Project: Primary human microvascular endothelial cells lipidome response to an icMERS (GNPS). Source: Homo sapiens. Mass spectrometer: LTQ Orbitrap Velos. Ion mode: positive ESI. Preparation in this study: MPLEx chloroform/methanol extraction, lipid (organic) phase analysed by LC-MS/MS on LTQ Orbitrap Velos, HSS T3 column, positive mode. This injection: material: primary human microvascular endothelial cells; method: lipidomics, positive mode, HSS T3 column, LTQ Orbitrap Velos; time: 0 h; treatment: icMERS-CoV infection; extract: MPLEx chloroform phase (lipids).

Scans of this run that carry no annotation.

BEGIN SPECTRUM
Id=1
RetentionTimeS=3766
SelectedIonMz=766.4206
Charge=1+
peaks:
687.2355 = 58
660.5974 = 59
397.3971 = 56
373.7879 = 64
356.1806 = 58
322.6845 = 53
296.3195 = 118
295.3175 = 822
294.3144 = 999
264.2697 = 151
242.8598 = 65
236.2369 = 166
212.7924 = 52
211.9676 = 60
184.0727 = 738
END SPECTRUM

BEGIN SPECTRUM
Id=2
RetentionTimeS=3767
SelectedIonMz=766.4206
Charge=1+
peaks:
749.5292 = 253
748.6136 = 236
747.8765 = 74
723.6340 = 592
722.7333 = 98
710.6832 = 121
708.6341 = 150
707.6204 = 85
668.6530 = 163
642.7368 = 147
641.7573 = 77
625.5786 = 999
604.5226 = 163
586.6514 = 351
581.6337 = 113
495.4935 = 102
492.4516 = 83
482.3458 = 234
296.3548 = 161
295.3311 = 394
294.3340 = 411
184.0617 = 240
END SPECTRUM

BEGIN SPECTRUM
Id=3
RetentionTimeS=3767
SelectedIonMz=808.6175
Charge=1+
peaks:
419.3505 = 959
418.3064 = 229
417.3347 = 691
391.3193 = 999
390.2754 = 217
363.2882 = 437
320.3300 = 349
294.3144 = 354
292.2989 = 316
184.0727 = 976
135.1163 = 342
133.1007 = 221
131.0850 = 199
123.1164 = 207
121.1007 = 521
119.0851 = 258
109.1007 = 449
107.0850 = 390
105.0693 = 283
95.0849 = 821
93.0693 = 472
91.0536 = 275
END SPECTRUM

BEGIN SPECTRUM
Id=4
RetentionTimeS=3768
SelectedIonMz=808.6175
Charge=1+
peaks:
790.6764 = 442
790.0001 = 42
749.5726 = 23
667.6158 = 384
496.3166 = 67
472.3666 = 29
470.3471 = 59
446.3616 = 420
445.5427 = 52
422.3274 = 33
421.3168 = 76
420.3390 = 76
419.3360 = 365
418.3182 = 999
417.3912 = 345
392.2935 = 718
391.3696 = 315
390.2916 = 881
388.3270 = 28
364.2466 = 54
363.2489 = 91
184.0677 = 29
END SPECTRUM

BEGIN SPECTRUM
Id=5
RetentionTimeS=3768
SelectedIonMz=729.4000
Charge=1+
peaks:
712.3573 = 999
711.6198 = 474
710.5464 = 160
697.7718 = 38
693.6788 = 27
673.5420 = 27
671.7591 = 34
455.4575 = 24
353.3586 = 964
352.3623 = 594
351.3695 = 234
344.0604 = 46
343.1079 = 92
341.9415 = 321
341.0891 = 51
340.1555 = 34
336.3876 = 55
335.3403 = 253
334.3766 = 152
333.3121 = 100
309.3832 = 23
297.2959 = 24
END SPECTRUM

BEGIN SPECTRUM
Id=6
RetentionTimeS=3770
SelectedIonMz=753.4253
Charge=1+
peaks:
736.5856 = 459
735.6568 = 704
734.7182 = 279
709.6265 = 110
697.6615 = 278
696.7196 = 211
692.9429 = 77
628.7158 = 92
612.6547 = 511
611.9767 = 84
454.3078 = 124
453.4415 = 90
413.2856 = 80
393.3619 = 678
392.3037 = 999
391.3372 = 93
390.4219 = 325
389.4034 = 89
365.3264 = 316
364.3528 = 700
362.3006 = 316
361.2966 = 317
END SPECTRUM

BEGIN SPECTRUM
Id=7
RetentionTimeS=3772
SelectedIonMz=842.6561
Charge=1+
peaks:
825.9810 = 39
658.6994 = 172
185.0656 = 152
184.0625 = 999
END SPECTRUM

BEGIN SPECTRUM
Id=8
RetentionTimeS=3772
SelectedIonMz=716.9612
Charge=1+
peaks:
699.7570 = 823
698.8091 = 999
681.7585 = 199
680.7922 = 167
671.8307 = 60
661.6207 = 261
660.8519 = 79
658.6802 = 106
657.7267 = 123
656.8019 = 81
642.7357 = 64
629.7006 = 74
628.6978 = 55
627.5862 = 55
610.4509 = 84
609.4551 = 96
587.6038 = 91
576.6107 = 131
575.6592 = 181
378.4341 = 62
364.3836 = 64
184.1810 = 233
END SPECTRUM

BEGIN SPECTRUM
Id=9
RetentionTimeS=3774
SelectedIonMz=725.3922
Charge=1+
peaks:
708.3477 = 452
707.3459 = 128
351.3374 = 999
339.9555 = 216
333.4026 = 253
END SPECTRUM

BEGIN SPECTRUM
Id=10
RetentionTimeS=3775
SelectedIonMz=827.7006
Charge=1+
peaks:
809.7187 = 192
686.6572 = 164
185.0471 = 38
184.0547 = 999
END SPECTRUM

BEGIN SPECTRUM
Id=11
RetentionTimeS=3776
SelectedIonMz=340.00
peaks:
340.0039 = 916
276.0419 = 811
263.0104 = 41
230.0203 = 65
218.9845 = 99
196.9825 = 155
130.9910 = 999
121.0189 = 69
105.0239 = 65
104.0161 = 58
91.0080 = 92
END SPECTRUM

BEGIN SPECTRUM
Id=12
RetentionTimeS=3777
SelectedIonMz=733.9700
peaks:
185.0762 = 116
184.0726 = 999
END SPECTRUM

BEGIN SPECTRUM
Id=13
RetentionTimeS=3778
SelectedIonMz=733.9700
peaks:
716.6270 = 28
715.6448 = 86
697.6822 = 23
677.6263 = 26
673.7285 = 27
592.6713 = 129
185.0720 = 37
184.0794 = 999
END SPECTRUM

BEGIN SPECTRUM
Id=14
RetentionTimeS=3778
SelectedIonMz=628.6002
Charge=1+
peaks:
610.5904 = 21
282.2783 = 33
280.2626 = 208
264.2675 = 145
263.2557 = 48
262.2521 = 999
250.2525 = 127
END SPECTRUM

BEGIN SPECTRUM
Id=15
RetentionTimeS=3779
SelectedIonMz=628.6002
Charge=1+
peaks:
611.4073 = 23
610.6312 = 999
598.6356 = 158
411.4070 = 27
366.4093 = 30
280.2875 = 54
264.3217 = 86
262.2845 = 591
END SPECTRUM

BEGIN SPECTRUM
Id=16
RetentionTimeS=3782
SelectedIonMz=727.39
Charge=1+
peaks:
710.3951 = 999
709.0632 = 97
707.9506 = 95
460.5276 = 23
353.3918 = 488
352.4143 = 319
351.3723 = 763
342.1002 = 151
341.1808 = 77
339.9985 = 92
334.3862 = 83
END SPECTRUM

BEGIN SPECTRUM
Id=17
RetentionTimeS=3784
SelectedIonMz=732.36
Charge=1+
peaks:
714.6804 = 87
713.6969 = 90
676.6658 = 33
675.7002 = 44
671.7812 = 25
475.4622 = 31
184.0470 = 999
END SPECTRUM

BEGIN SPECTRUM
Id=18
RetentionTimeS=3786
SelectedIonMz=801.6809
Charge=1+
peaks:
783.7067 = 197
660.6558 = 125
184.1120 = 999
END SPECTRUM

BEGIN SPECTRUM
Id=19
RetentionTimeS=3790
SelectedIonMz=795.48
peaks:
778.4717 = 999
777.7896 = 313
776.7984 = 73
752.6763 = 22
751.6878 = 29
739.7648 = 33
736.6290 = 62
735.7565 = 30
654.5645 = 228
653.5810 = 31
632.7422 = 54
616.6569 = 21
615.6731 = 42
614.6605 = 107
612.6647 = 28
435.3231 = 412
434.3156 = 434
421.3758 = 38
362.2701 = 82
361.3040 = 61
264.3096 = 51
184.0375 = 347
END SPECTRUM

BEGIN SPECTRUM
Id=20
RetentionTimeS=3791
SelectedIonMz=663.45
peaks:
663.4518 = 171
607.3890 = 601
551.3268 = 999
495.2639 = 618
439.2016 = 40
END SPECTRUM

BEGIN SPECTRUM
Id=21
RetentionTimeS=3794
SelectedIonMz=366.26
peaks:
297.8004 = 773
249.8789 = 677
214.1592 = 626
111.1164 = 795
109.1010 = 999
95.0849 = 927
END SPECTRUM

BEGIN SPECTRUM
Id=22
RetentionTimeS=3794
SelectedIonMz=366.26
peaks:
349.3212 = 438
348.3175 = 999
338.6783 = 136
331.3978 = 276
330.3527 = 110
324.3432 = 75
322.3224 = 239
320.3159 = 232
311.2317 = 162
310.3313 = 226
307.1835 = 91
296.3610 = 147
292.3648 = 174
281.8041 = 89
278.1823 = 75
274.2596 = 163
212.2032 = 84
204.0777 = 99
176.1709 = 69
168.1314 = 73
135.1748 = 130
123.1576 = 137
END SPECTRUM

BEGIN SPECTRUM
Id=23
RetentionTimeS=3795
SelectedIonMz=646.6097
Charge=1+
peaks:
630.5815 = 60
629.6630 = 999
611.6674 = 31
601.7675 = 31
592.5408 = 26
591.4362 = 94
573.6028 = 110
555.6132 = 89
END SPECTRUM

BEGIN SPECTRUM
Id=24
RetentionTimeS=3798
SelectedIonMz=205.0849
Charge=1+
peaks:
175.0971 = 809
171.8697 = 851
168.2090 = 999
155.0603 = 823
115.8626 = 873
94.8863 = 688
END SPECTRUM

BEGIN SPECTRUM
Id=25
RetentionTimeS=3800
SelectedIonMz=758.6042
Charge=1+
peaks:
740.6185 = 388
617.5941 = 91
474.3938 = 24
447.0435 = 25
446.3260 = 713
395.3329 = 362
393.0424 = 20
392.3102 = 887
367.2993 = 252
365.0272 = 28
364.2798 = 999
313.2776 = 91
266.3192 = 43
184.1100 = 37
END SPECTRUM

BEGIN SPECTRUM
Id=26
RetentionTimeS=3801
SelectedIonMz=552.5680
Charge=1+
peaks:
535.5197 = 999
534.5544 = 417
516.8589 = 23
506.5719 = 55
499.5356 = 22
496.3106 = 152
495.3454 = 26
452.4495 = 45
451.4238 = 31
423.4926 = 21
395.3384 = 22
381.3269 = 23
353.2940 = 29
325.3230 = 27
311.3875 = 27
297.3636 = 35
296.3646 = 71
283.2897 = 22
270.3189 = 21
269.2500 = 23
268.3300 = 27
255.3212 = 22
END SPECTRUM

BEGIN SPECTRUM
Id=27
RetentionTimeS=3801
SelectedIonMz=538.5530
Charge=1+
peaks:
521.5224 = 532
520.6257 = 483
510.6096 = 23
508.5945 = 35
505.1188 = 34
503.4693 = 999
478.5064 = 22
464.5464 = 52
300.2683 = 65
282.2450 = 36
272.3361 = 28
267.2131 = 44
239.2431 = 55
167.1176 = 59
123.1289 = 41
END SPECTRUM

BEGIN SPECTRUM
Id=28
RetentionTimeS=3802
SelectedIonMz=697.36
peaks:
680.4900 = 632
679.8258 = 964
678.7763 = 377
677.7258 = 37
669.7866 = 47
661.7877 = 73
660.8029 = 69
641.5073 = 561
639.6871 = 43
637.7057 = 40
623.7073 = 29
585.6025 = 24
566.7292 = 25
386.2719 = 23
339.9555 = 265
323.3347 = 999
312.2820 = 130
311.2989 = 700
310.2849 = 93
309.2616 = 167
305.3416 = 260
209.1535 = 29
END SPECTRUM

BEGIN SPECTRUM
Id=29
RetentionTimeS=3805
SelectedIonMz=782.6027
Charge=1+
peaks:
420.3226 = 122
419.3505 = 45
392.2908 = 170
391.3194 = 999
363.2883 = 320
322.3454 = 66
294.3143 = 92
271.2411 = 65
265.2709 = 65
264.2675 = 81
205.1945 = 57
184.0728 = 135
159.1162 = 28
149.1321 = 29
135.1165 = 53
129.0542 = 30
121.1007 = 67
119.0851 = 28
109.1007 = 49
107.0850 = 49
95.0849 = 81
93.0693 = 53
END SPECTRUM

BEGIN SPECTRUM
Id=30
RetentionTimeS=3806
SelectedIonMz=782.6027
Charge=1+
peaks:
764.6993 = 263
739.6425 = 36
738.6551 = 74
723.5915 = 35
641.6589 = 100
619.7790 = 24
602.6874 = 23
601.6591 = 64
474.3906 = 32
420.3327 = 825
393.2729 = 22
392.3224 = 999
391.4775 = 429
364.2987 = 37
363.3145 = 160
294.3586 = 23
265.2973 = 22
264.2948 = 23
END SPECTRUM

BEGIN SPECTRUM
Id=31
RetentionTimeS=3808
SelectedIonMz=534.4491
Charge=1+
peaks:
518.5043 = 48
517.4460 = 145
516.5588 = 999
506.5466 = 34
499.5003 = 32
492.5885 = 41
489.6949 = 40
478.5546 = 41
464.5293 = 28
408.4276 = 79
394.3393 = 41
352.4372 = 50
324.3882 = 40
296.3329 = 38
295.3606 = 26
281.3535 = 27
268.2907 = 66
267.3353 = 28
254.2824 = 31
207.2181 = 30
165.1896 = 26
137.1319 = 36
END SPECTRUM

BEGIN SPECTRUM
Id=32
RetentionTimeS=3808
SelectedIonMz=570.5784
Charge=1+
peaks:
552.5951 = 117
551.5929 = 369
533.5826 = 84
313.3280 = 91
312.3238 = 46
302.3311 = 37
301.3281 = 269
300.3250 = 200
299.3116 = 90
298.3347 = 127
297.3334 = 999
296.3300 = 766
192.1093 = 56
191.1058 = 305
END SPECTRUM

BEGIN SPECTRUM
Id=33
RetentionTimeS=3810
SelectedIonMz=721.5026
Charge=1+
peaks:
704.6400 = 159
703.7384 = 294
702.6245 = 110
686.6310 = 231
685.4998 = 42
675.8467 = 31
668.7358 = 32
665.5802 = 93
663.8190 = 41
663.0628 = 51
661.7469 = 58
660.8797 = 75
658.7782 = 44
647.7175 = 31
634.4000 = 34
580.5652 = 82
579.7396 = 31
257.1791 = 36
256.1955 = 65
255.1663 = 37
185.0614 = 68
184.0298 = 999
END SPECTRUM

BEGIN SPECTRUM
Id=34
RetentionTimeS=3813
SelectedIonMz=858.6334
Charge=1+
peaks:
840.6921 = 119
717.6506 = 27
474.3974 = 999
385.2830 = 177
END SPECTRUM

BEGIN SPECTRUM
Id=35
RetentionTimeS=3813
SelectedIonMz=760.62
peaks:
619.6003 = 51
397.3573 = 104
396.3542 = 140
395.3506 = 64
393.2948 = 25
369.3260 = 93
368.3230 = 147
367.3197 = 81
365.2632 = 21
315.2791 = 26
314.2762 = 53
313.2728 = 41
184.0727 = 999
END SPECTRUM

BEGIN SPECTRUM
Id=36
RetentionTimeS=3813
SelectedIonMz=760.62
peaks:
742.7196 = 455
741.7460 = 78
619.6788 = 999
476.4377 = 24
448.4023 = 195
447.3976 = 285
446.3845 = 134
421.3752 = 28
397.3965 = 133
396.4067 = 206
395.4062 = 103
394.3408 = 337
393.3380 = 623
392.3731 = 446
369.4102 = 112
368.3633 = 164
367.3601 = 102
366.3376 = 234
365.3141 = 538
364.3363 = 408
314.3430 = 34
184.1053 = 507
END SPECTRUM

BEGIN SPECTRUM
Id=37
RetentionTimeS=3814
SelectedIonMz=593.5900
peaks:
593.5961 = 218
575.5872 = 28
327.3356 = 918
310.3092 = 999
309.3253 = 473
END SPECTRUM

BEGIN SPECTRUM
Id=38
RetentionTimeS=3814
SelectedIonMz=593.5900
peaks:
576.6783 = 169
575.6438 = 197
327.3710 = 344
310.3158 = 212
309.3804 = 999
END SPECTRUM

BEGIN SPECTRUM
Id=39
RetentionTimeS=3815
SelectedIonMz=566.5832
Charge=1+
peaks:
566.5840 = 101
549.5775 = 28
548.5741 = 174
312.3249 = 71
300.3251 = 41
298.3093 = 38
296.3302 = 22
296.2936 = 37
295.2988 = 31
284.2938 = 26
280.2987 = 52
268.2708 = 44
267.2672 = 999
239.2363 = 25
109.1007 = 33
95.0849 = 39
END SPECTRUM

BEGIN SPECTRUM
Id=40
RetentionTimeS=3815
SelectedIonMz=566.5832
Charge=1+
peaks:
549.5630 = 42
548.6240 = 340
312.3550 = 98
300.3197 = 158
298.3168 = 120
295.3058 = 38
294.3222 = 21
282.2795 = 22
267.9117 = 28
267.2870 = 999
END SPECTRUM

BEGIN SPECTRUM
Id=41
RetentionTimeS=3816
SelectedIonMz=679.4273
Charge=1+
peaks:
623.4090 = 999
622.4031 = 209
605.3680 = 87
568.1208 = 75
549.3065 = 154
511.2398 = 227
489.2633 = 68
483.8026 = 74
304.2904 = 71
289.2754 = 71
288.9129 = 75
286.7257 = 67
280.2617 = 116
267.2451 = 73
222.0992 = 78
199.0135 = 69
186.9111 = 63
184.0725 = 308
167.1460 = 63
161.1270 = 64
129.0043 = 65
109.1001 = 110
END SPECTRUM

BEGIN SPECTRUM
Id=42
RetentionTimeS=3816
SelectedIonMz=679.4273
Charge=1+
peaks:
662.7404 = 63
661.7627 = 174
660.8322 = 51
623.3727 = 999
621.8908 = 24
567.2988 = 236
END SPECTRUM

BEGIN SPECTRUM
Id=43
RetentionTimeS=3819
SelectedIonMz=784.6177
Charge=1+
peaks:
766.6691 = 267
643.6672 = 346
474.4152 = 73
472.3809 = 92
446.3571 = 505
421.3876 = 64
418.3329 = 162
395.4162 = 299
393.3635 = 54
392.3129 = 109
390.9776 = 37
390.3136 = 999
367.3889 = 36
364.3218 = 111
339.3320 = 78
292.3247 = 22
END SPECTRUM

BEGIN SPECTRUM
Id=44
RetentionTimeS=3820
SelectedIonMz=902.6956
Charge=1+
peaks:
885.9818 = 56
884.9294 = 90
883.9929 = 32
844.8434 = 23
843.7617 = 81
842.7359 = 112
841.8722 = 42
761.7033 = 115
719.7914 = 39
717.7552 = 45
592.5250 = 90
309.2826 = 39
184.0334 = 999
END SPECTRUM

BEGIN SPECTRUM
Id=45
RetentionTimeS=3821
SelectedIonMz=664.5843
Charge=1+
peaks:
648.6581 = 999
647.9052 = 232
646.8319 = 26
630.6464 = 420
609.4793 = 582
608.5776 = 140
607.8580 = 46
553.4575 = 74
552.4772 = 34
364.3536 = 115
363.3157 = 85
342.3291 = 126
341.3534 = 134
290.2972 = 39
289.2401 = 37
END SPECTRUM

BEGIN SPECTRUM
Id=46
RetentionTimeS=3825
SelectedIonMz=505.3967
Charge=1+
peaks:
488.5645 = 125
487.4832 = 999
449.5348 = 49
448.7158 = 23
417.4160 = 22
407.4391 = 45
403.6707 = 25
393.4602 = 27
379.3991 = 63
375.4481 = 23
337.4023 = 44
309.2892 = 30
295.3587 = 55
289.3024 = 21
281.3356 = 53
267.2596 = 24
253.2823 = 57
211.1965 = 26
179.2054 = 60
139.1830 = 26
137.1817 = 55
109.1430 = 77
END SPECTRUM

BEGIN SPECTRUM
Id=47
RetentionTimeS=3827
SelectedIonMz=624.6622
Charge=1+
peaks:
624.6627 = 999
607.6562 = 19
606.6539 = 50
588.6437 = 5
368.3878 = 21
296.3304 = 24
END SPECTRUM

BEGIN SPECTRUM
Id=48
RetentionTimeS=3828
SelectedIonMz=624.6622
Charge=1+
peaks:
607.7313 = 342
606.7769 = 999
605.8965 = 82
588.6842 = 82
566.6310 = 44
368.4526 = 75
296.3623 = 57
END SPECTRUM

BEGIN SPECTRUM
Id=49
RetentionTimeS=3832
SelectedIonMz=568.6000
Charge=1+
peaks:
568.5995 = 999
550.5886 = 31
549.5779 = 21
494.5278 = 14
480.5125 = 8
396.4189 = 8
312.3250 = 11
301.3288 = 8
300.3251 = 29
299.3127 = 8
298.3097 = 11
296.3300 = 66
269.2738 = 66
268.2709 = 226
267.2674 = 181
240.2396 = 6
239.2366 = 6
END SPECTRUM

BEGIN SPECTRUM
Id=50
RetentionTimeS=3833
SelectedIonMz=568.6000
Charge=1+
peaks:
551.5663 = 67
550.6005 = 233
549.5820 = 89
532.5707 = 45
505.5050 = 23
494.5698 = 48
480.5382 = 20
312.3345 = 62
302.3436 = 33
301.3634 = 176
300.3482 = 199
299.3278 = 51
298.3143 = 42
297.3594 = 30
296.3326 = 160
295.3562 = 36
269.2590 = 186
268.2672 = 999
267.3135 = 922
240.2658 = 27
END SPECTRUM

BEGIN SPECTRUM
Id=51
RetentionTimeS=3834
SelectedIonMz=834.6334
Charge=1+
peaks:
474.3695 = 445
389.3042 = 88
376.3928 = 266
361.2726 = 999
283.2625 = 110
269.2256 = 71
203.1790 = 171
184.0730 = 214
171.1164 = 56
147.1165 = 62
135.1165 = 48
133.1008 = 105
131.0851 = 65
129.0543 = 112
121.1007 = 89
119.0852 = 140
117.0694 = 61
107.0851 = 67
105.0694 = 90
95.0850 = 90
93.0693 = 73
91.0537 = 95
END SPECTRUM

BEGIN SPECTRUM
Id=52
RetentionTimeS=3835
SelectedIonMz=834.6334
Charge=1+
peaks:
816.7686 = 131
805.4752 = 23
693.7220 = 54
475.1324 = 22
474.4141 = 999
472.5057 = 35
446.3898 = 34
361.3058 = 133
END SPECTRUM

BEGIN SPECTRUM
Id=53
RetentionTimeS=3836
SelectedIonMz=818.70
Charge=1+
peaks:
800.8174 = 367
633.7081 = 29
187.0740 = 26
186.0605 = 254
185.0577 = 373
184.0771 = 999
END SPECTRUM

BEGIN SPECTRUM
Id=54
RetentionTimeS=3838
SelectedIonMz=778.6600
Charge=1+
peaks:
654.7540 = 999
186.0724 = 38
185.0688 = 107
184.0601 = 437
END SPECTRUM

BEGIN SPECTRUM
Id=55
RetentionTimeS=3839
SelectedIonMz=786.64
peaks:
768.7498 = 97
767.7845 = 30
645.6935 = 999
475.4434 = 26
474.4743 = 33
473.4446 = 21
448.4255 = 25
447.4097 = 39
446.4120 = 22
396.3960 = 26
395.3948 = 43
394.3768 = 114
393.3671 = 148
392.3431 = 142
391.3593 = 84
390.3184 = 67
365.2983 = 27
184.0846 = 157
END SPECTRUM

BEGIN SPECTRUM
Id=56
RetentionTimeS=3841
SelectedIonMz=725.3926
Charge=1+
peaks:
708.3827 = 494
707.7632 = 234
706.7901 = 119
669.6036 = 48
538.6810 = 22
364.3076 = 32
351.9216 = 27
351.2907 = 999
339.9752 = 218
333.4043 = 283
237.1756 = 29
END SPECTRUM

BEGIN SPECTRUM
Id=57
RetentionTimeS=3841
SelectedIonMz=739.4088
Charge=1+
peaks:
722.5126 = 370
721.8969 = 182
720.5654 = 38
615.7069 = 70
614.7308 = 65
593.6608 = 45
365.4218 = 999
364.8091 = 61
347.4054 = 361
340.0427 = 233
337.3905 = 27
264.2810 = 29
END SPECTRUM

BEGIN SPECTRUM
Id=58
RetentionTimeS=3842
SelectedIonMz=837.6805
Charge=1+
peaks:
779.6111 = 22
778.6052 = 88
655.6168 = 260
654.6132 = 999
614.6206 = 71
392.3873 = 30
184.0727 = 100
146.9812 = 326
END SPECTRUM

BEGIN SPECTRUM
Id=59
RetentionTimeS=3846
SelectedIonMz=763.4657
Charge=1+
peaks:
746.3566 = 327
744.9132 = 49
622.7200 = 123
621.6979 = 154
620.7007 = 48
578.6800 = 59
407.3920 = 999
389.4326 = 394
322.0162 = 200
184.0815 = 212
END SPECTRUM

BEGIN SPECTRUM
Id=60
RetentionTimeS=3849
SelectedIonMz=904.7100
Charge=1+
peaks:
887.8026 = 55
886.9087 = 66
886.0553 = 29
869.7906 = 24
845.7508 = 84
844.7834 = 38
843.9185 = 24
763.8204 = 70
721.5768 = 57
719.6584 = 31
592.4802 = 67
590.5840 = 32
185.1055 = 51
184.0466 = 999
END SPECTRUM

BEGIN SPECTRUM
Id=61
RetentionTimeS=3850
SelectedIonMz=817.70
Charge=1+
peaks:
799.7158 = 287
186.0544 = 88
185.0461 = 243
184.0598 = 999
END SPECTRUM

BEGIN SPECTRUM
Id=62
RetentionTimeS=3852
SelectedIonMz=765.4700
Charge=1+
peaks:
748.3474 = 999
747.1140 = 84
746.2152 = 43
730.6821 = 34
709.6525 = 131
667.7400 = 35
645.7742 = 27
641.6660 = 87
632.7883 = 32
619.5592 = 104
580.6911 = 120
407.4364 = 865
391.4438 = 326
390.4209 = 252
389.4319 = 430
378.2499 = 22
324.1371 = 173
323.1270 = 93
322.0439 = 206
294.3408 = 55
284.0840 = 32
225.0394 = 22
END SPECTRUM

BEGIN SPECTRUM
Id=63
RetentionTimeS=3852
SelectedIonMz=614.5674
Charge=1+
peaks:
558.4154 = 257
551.5943 = 999
539.5558 = 102
483.5363 = 152
469.4852 = 97
427.4317 = 229
413.4189 = 219
412.4103 = 106
399.4011 = 370
398.3973 = 155
395.4435 = 80
392.3915 = 176
385.3853 = 198
384.3785 = 132
371.3689 = 355
370.3647 = 153
353.3938 = 149
339.3796 = 90
297.3316 = 135
296.3297 = 155
264.2675 = 793
95.0854 = 79
END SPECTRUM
